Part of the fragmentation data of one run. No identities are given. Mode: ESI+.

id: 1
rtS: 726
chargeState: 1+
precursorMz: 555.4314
mzs: [83.0507,97.0274,129.0538,139.0739,139.1113,177.1121,201.1117,237.1880,371.2250,401.2182]
intensities: [43.1,59.2,49.2,47.0,33.4,31.3,100.0,35.7,34.9,41.7]

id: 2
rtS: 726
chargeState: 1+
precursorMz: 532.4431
mzs: [100.1089,130.0657,143.0166,275.2024,282.1568,329.2125,369.1198,515.4159,516.4095]
intensities: [41.4,54.7,53.9,32.3,15.2,77.6,35.4,100.0,16.5]

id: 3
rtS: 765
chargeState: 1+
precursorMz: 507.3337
mzs: [73.0652,175.1093,209.1190,234.1542,251.1622,281.1717]
intensities: [11.9,18.3,48.3,6.3,100.0,13.5]

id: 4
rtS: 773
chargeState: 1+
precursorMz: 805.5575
mzs: [184.0729,410.1949,543.1558,555.2432,643.6256]
intensities: [100.0,8.2,10.2,14.3,21.7]

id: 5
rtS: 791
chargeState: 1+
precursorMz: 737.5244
mzs: [74.0957,76.0757,597.4771]
intensities: [54.1,100.0,21.7]

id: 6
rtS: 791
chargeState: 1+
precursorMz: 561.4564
mzs: [100.1110,150.1263,172.1123,195.1216,209.1141,298.3461,526.8823,561.4544]
intensities: [31.7,60.9,62.1,100.0,41.2,41.1,36.0,79.4]

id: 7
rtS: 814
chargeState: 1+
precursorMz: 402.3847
mzs: [62.9808,71.0480,91.0542,109.1032,267.2665,283.2585,284.2695,310.3068,310.3467,360.3126]
intensities: [20.6,20.5,100.0,32.0,94.4,18.0,19.5,70.8,46.8,16.6]

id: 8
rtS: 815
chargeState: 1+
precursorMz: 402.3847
mzs: [91.0528,92.0579,133.0838,213.1263,221.1396,267.2686,310.3072,310.3438,343.1340,360.3117]
intensities: [35.1,40.9,39.1,77.7,40.6,69.9,100.0,43.0,46.0,56.2]

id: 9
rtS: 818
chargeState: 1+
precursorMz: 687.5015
mzs: [268.9970,325.1782,388.3978,547.2095,604.9605,627.9451,687.4963]
intensities: [9.5,13.0,11.5,4.2,2.4,6.9,100.0]

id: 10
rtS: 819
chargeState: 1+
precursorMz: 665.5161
mzs: [128.9504,260.9229,312.9545,424.9997,501.1210,526.8984,527.8989,609.4000,626.2460,665.5093]
intensities: [8.2,8.5,6.6,9.8,8.2,28.8,11.5,7.4,14.1,100.0]

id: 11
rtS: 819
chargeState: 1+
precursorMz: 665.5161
mzs: [352.6720,368.9452,392.9889,418.9434,419.8823,525.8945,526.8925,527.8942,559.9668,665.5095]
intensities: [10.1,4.7,8.5,5.5,13.9,4.9,8.4,10.7,5.5,100.0]

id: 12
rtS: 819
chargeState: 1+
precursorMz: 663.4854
mzs: [228.9838,282.9693,411.9739,417.9453,483.8820,523.9078,525.8986,607.3860,622.3350,663.4902]
intensities: [30.9,17.1,14.9,15.4,15.8,18.7,49.5,15.6,15.9,100.0]

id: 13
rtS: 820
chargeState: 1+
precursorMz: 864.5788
mzs: [184.0745,268.9976,352.9786,433.0089,459.2660,598.9822,723.4910,782.5687,783.5690,806.5698]
intensities: [6.5,21.4,7.9,6.4,10.2,6.5,11.2,100.0,13.6,6.9]

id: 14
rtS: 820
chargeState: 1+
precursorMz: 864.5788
mzs: [204.9637,268.9999,433.0006,679.0112,721.0002,752.9222,782.5650,783.5762,806.5789,864.5735]
intensities: [22.9,74.3,26.0,24.9,34.9,34.5,83.0,55.2,32.8,100.0]

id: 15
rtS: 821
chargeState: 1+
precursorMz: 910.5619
mzs: [67.0514,270.0004,360.3618,361.3629,389.3955,390.3954,392.9895,828.5526,829.5551,910.5521]
intensities: [16.5,9.0,13.1,17.4,22.2,9.1,20.7,100.0,23.7,9.8]

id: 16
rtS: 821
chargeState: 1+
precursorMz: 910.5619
mzs: [275.9637,361.3663,388.3867,389.3926,390.4041,515.0023,747.0117,828.5524,829.5566,910.5497]
intensities: [13.0,45.0,13.8,21.7,19.4,18.7,12.0,49.8,10.9,100.0]

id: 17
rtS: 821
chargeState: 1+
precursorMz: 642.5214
mzs: [105.0675,228.9825,392.9892,517.0117,523.9344,559.9852,572.9605,642.5157]
intensities: [17.2,15.1,10.0,12.1,4.9,3.6,5.1,100.0]

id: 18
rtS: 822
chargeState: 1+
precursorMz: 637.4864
mzs: [104.9920,186.9940,228.9802,247.1666,268.9974,392.9869,433.0036,496.0537,515.0051,637.4833]
intensities: [25.0,23.5,8.4,2.9,100.0,2.8,20.5,3.6,4.5,13.7]

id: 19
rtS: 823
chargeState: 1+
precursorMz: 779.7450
mzs: [64.9766,360.3625,361.3660,515.0101,555.0050,639.0029,653.4942,697.9654,721.4667,752.1718]
intensities: [15.6,100.0,9.7,10.3,10.7,10.1,9.1,13.0,25.9,10.4]

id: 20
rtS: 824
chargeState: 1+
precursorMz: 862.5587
mzs: [186.9963,268.9977,392.9954,490.9996,603.1608,659.0816,720.9991,721.4742,780.5504,781.5630]
intensities: [23.1,28.8,30.2,20.6,27.0,16.2,17.5,16.5,100.0,32.9]

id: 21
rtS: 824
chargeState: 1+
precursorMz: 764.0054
mzs: [186.9951,228.9809,269.0002,270.0053,271.0029,434.0092,434.9792,435.9777,517.9801,598.9838]
intensities: [12.5,16.8,100.0,17.6,7.5,7.7,14.6,10.9,14.5,9.6]

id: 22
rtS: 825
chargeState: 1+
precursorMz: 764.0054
mzs: [268.9982,433.0044,436.0110,515.0074,517.0135,517.9844,599.0159,599.9858,680.0109,763.9965]
intensities: [27.3,100.0,33.6,26.3,10.6,41.4,7.7,8.5,8.6,19.3]

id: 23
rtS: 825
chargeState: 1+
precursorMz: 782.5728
mzs: [268.9993,392.9915,433.0052,474.9928,515.0075,556.9946,597.0130,638.9966,721.0059,782.5679]
intensities: [97.4,29.0,100.0,42.5,99.6,46.6,32.2,29.8,49.1,48.6]

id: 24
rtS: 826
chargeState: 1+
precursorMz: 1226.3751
mzs: [268.9949,433.0017,515.0051,597.0043,679.0124,761.0120,843.0219,925.0244,1091.0078,1173.0043]
intensities: [69.9,96.7,100.0,35.9,89.3,79.0,30.4,98.1,35.1,34.0]

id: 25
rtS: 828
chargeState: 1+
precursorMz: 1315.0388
mzs: [268.9967,269.9982,515.0037,679.0120,761.0162,843.0176,885.0057,925.0116,1007.0287,1172.0302]
intensities: [90.7,27.5,94.5,100.0,29.4,33.8,33.3,58.2,40.9,46.6]

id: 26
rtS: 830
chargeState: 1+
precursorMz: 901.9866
mzs: [104.9911,186.9939,246.9495,268.9981,332.0164,433.0046,515.0073,551.1431,608.0297,760.8923]
intensities: [23.6,22.6,33.8,100.0,25.2,39.5,32.9,25.0,25.0,22.0]

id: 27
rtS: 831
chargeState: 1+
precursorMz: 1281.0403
mzs: [268.9985,430.2165,515.0070,597.0026,638.9955,721.0079,760.9965,843.0085,926.0393,1171.0172]
intensities: [81.7,26.7,66.5,100.0,39.9,52.7,25.7,41.5,26.2,34.5]

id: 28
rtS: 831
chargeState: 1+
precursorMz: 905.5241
mzs: [228.9832,268.9986,392.9900,433.0042,474.9950,515.0074,556.9959,639.0011,721.0029,802.9998]
intensities: [36.7,100.0,82.3,74.2,25.7,68.0,39.6,60.9,31.5,23.7]

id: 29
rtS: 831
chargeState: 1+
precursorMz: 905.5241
mzs: [268.9976,433.0060,515.0098,556.9969,597.0117,639.0023,679.0175,721.0034,803.0026,843.0216]
intensities: [80.1,100.0,98.0,45.3,36.7,55.6,57.2,66.2,62.1,45.4]

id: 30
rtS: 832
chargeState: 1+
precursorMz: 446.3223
mzs: [104.9902,186.9991,200.9705,201.0105,282.9792,283.0122]
intensities: [100.0,16.8,35.2,20.1,13.1,77.5]

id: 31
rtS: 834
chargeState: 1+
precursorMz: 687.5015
mzs: [64.9759,104.9927,186.9940,228.9813,268.9961,284.9698,430.9291,502.6878,639.0059,687.4946]
intensities: [29.0,53.3,16.0,100.0,76.6,23.9,28.9,16.3,17.0,37.8]

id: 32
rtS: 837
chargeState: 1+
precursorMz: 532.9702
mzs: [64.9778,119.0094,120.0023,144.9649,149.0593,186.9929,228.9824,305.9715,311.9165,337.1254]
intensities: [40.0,51.3,41.7,32.6,29.0,100.0,83.8,22.8,43.1,31.1]

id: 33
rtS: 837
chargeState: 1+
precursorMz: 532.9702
mzs: [147.9119,186.9926,204.9383,228.9828,268.9984,286.9650,286.9888,308.9699,310.9162,368.9473]
intensities: [31.0,43.8,16.6,100.0,74.7,22.3,17.6,32.3,18.9,34.3]

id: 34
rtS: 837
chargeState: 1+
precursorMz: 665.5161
mzs: [104.9935,170.9629,254.9829,268.9976,292.9609,348.8781,375.1740,487.2289,500.9120,665.5085]
intensities: [32.3,19.1,43.8,100.0,17.9,32.5,21.0,24.4,30.2,54.2]

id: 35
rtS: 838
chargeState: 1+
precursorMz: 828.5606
mzs: [268.9972,319.1898,418.9854,433.0018,434.0119,515.0068,560.9894,664.0518,769.4797,828.5526]
intensities: [18.9,15.8,24.8,16.6,25.3,9.8,9.6,10.0,21.2,100.0]

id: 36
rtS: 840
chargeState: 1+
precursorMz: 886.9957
mzs: [64.9752,268.9964,392.9890,394.0023,394.9721,474.9957,515.0385,558.9671,640.9731,849.0878]
intensities: [32.8,99.6,25.7,30.7,32.5,25.0,32.4,100.0,66.7,30.3]

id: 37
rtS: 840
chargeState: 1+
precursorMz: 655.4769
mzs: [80.9499,104.9938,186.9929,228.9799,244.9557,268.9960,319.2235,408.9561,409.9612,452.9114]
intensities: [18.2,26.5,62.0,40.5,100.0,70.7,19.0,27.0,18.9,21.5]

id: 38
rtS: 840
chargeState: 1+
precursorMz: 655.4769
mzs: [228.9807,244.9532,268.9958,284.9958,328.0317,392.9845,408.9597,433.0021,490.9635,655.4688]
intensities: [25.6,66.8,17.1,25.7,31.7,20.0,41.6,15.7,48.4,100.0]

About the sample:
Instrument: 6560 Q-TOF LC/MS
Study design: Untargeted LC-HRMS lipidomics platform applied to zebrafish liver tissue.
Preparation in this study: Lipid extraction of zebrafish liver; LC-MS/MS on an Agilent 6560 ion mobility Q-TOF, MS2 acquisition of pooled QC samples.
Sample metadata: run type: pooled QC
Project: Lipidomics of zebrafish liver tissues
Tags: lipidomics
MassIVE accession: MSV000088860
